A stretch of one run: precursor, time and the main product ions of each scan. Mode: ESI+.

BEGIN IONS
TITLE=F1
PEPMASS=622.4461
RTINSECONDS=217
184.0713 33
297.2300 1
562.3234 2
587.4745 1
587.5037 3
622.4398 100
END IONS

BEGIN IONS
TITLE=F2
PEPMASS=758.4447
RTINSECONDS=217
88.1115 7
88.1177 2
184.0727 18
281.0411 2
281.0573 3
414.2844 3
700.3760 1
714.2344 1
740.5042 2
758.4438 100
END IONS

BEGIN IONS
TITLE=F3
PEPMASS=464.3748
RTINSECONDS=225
74.0984 66
88.1138 5
149.0266 3
381.1840 3
381.1978 3
423.3235 10
429.3623 2
447.1171 7
447.3887 2
464.3730 100
END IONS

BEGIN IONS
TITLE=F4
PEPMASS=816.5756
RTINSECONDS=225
184.0737 13
185.0761 1
780.5540 1
798.5555 19
813.9489 1
816.5693 100
END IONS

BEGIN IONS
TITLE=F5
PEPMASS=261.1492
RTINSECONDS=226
98.9760 100
99.9808 25
140.0084 11
141.0050 31
141.0373 23
159.0328 25
160.0387 26
177.0746 12
201.0653 13
219.0931 20
END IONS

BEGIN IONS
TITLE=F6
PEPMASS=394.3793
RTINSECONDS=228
59.0623 61
149.0226 67
150.0255 100
151.0292 85
152.0304 29
167.0311 15
195.1245 29
282.1667 15
377.3274 25
394.3775 61
END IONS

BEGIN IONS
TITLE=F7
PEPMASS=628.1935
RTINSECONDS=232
223.0637 22
266.9988 20
281.0505 20
341.0175 17
355.0697 92
371.1013 100
429.0885 14
445.1193 25
593.1583 8
628.1922 64
END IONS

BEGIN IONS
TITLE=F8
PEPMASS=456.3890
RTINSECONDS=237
315.3044 21
317.3206 9
333.3154 41
335.3316 7
351.3271 53
361.3105 16
377.3401 6
379.3220 10
395.3549 8
439.3423 100
END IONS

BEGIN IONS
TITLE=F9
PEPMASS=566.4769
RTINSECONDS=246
88.1134 37
147.1154 1
161.1326 2
369.3520 67
479.3736 5
566.4762 100
END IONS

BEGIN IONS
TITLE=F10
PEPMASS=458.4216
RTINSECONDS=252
88.1134 100
286.1706 12
398.2971 81
400.2536 13
423.2419 14
423.3230 10
423.3827 18
441.3161 15
441.3457 12
458.4190 84
END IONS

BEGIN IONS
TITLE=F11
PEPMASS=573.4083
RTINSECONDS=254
59.0628 100
293.2131 21
295.2209 38
295.2289 17
301.2122 35
413.2726 20
415.2748 37
511.7514 18
513.2359 18
556.4253 19
END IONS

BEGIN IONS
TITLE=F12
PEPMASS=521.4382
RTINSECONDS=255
59.0651 18
89.1161 1
129.1018 2
130.1572 3
184.0633 5
420.2401 1
434.2444 3
479.2522 1
489.4061 1
521.4324 100
END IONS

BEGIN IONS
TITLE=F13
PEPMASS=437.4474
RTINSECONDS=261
88.1128 18
149.0233 72
150.0266 32
167.0340 15
168.0374 7
279.1567 6
280.1658 12
391.2859 10
392.2872 100
437.4467 12
END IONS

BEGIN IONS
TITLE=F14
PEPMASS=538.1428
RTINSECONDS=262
191.0021 4
207.0326 48
223.0635 87
281.0509 100
297.0807 11
299.0627 17
415.0405 4
503.1074 7
521.1203 34
538.1472 33
END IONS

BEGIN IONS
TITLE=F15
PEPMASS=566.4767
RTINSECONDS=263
88.1133 31
369.3494 4
379.3582 5
381.3366 4
421.3622 3
479.3773 3
513.4519 2
531.4658 4
548.3917 5
566.4784 100
END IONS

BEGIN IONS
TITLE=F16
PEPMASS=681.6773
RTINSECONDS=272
344.3517 64
552.3292 13
559.8946 4
608.3868 6
621.3838 12
621.4229 100
622.1718 10
663.4529 6
664.4530 26
681.6779 10
END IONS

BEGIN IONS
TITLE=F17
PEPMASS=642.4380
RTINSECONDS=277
105.0706 15
239.2376 16
385.2963 70
487.3420 46
505.3504 100
522.3937 4
625.3603 5
625.4079 71
625.4445 5
642.4354 95
END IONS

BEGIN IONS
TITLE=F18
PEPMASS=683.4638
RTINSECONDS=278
460.4516 2
478.4448 2
500.4445 72
601.4072 4
621.4128 2
623.2884 4
623.3212 11
623.3821 2
623.4064 3
624.4346 100
END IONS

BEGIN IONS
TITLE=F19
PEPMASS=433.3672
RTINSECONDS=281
113.0619 8
125.0592 2
145.1027 2
155.0697 30
167.0745 1
293.2098 2
350.2229 6
391.3581 2
415.3582 11
433.3642 100
END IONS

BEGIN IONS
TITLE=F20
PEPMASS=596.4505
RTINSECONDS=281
151.0740 28
175.0720 8
398.4046 5
399.3863 9
417.3742 94
543.4247 10
561.4816 3
579.4234 15
579.4863 9
596.4480 100
END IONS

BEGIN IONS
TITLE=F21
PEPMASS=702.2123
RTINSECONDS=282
223.0640 13
266.9991 12
281.0511 18
341.0182 28
355.0705 63
371.1014 58
429.0886 46
445.1202 42
667.1745 13
702.2135 100
END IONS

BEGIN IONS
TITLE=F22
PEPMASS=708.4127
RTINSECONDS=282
88.1135 16
708.4155 100
END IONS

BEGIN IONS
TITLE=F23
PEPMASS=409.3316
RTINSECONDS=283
71.0866 4
149.0235 100
150.0272 48
167.0327 12
168.0387 9
280.1555 4
293.2097 4
391.3184 4
392.2915 74
409.3298 27
END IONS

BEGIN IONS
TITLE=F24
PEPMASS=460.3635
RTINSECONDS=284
88.1120 11
159.0659 74
377.2184 15
383.3090 100
400.2885 16
442.3777 8
END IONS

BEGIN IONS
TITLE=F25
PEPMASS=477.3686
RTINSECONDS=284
59.0628 33
84.0789 2
250.1737 8
347.2160 2
394.2529 5
477.3742 100
END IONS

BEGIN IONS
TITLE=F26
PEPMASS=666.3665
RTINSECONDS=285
184.0775 4
369.3595 13
509.1857 3
565.2357 13
621.3044 100
END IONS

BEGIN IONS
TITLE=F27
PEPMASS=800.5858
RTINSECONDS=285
149.0230 3
184.0727 26
185.0749 3
391.2804 3
392.2853 10
393.2896 7
519.4092 3
641.5153 7
659.5287 5
782.5653 100
END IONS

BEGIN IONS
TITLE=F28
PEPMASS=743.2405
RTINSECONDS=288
59.0629 11
184.0766 3
413.2573 2
623.4255 3
639.1619 3
650.1937 2
683.4769 2
684.4844 3
713.5319 2
743.2371 100
END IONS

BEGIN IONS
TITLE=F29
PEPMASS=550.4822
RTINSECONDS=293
88.1130 35
165.0889 6
317.1122 4
429.3723 3
445.3713 2
487.4441 2
490.2592 5
515.4531 3
533.4460 3
550.4844 100
END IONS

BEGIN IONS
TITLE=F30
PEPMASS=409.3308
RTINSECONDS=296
71.0862 7
149.0233 100
150.0283 44
165.0971 6
167.0340 18
168.0388 6
280.1584 8
307.2235 6
392.2876 73
409.3299 34
END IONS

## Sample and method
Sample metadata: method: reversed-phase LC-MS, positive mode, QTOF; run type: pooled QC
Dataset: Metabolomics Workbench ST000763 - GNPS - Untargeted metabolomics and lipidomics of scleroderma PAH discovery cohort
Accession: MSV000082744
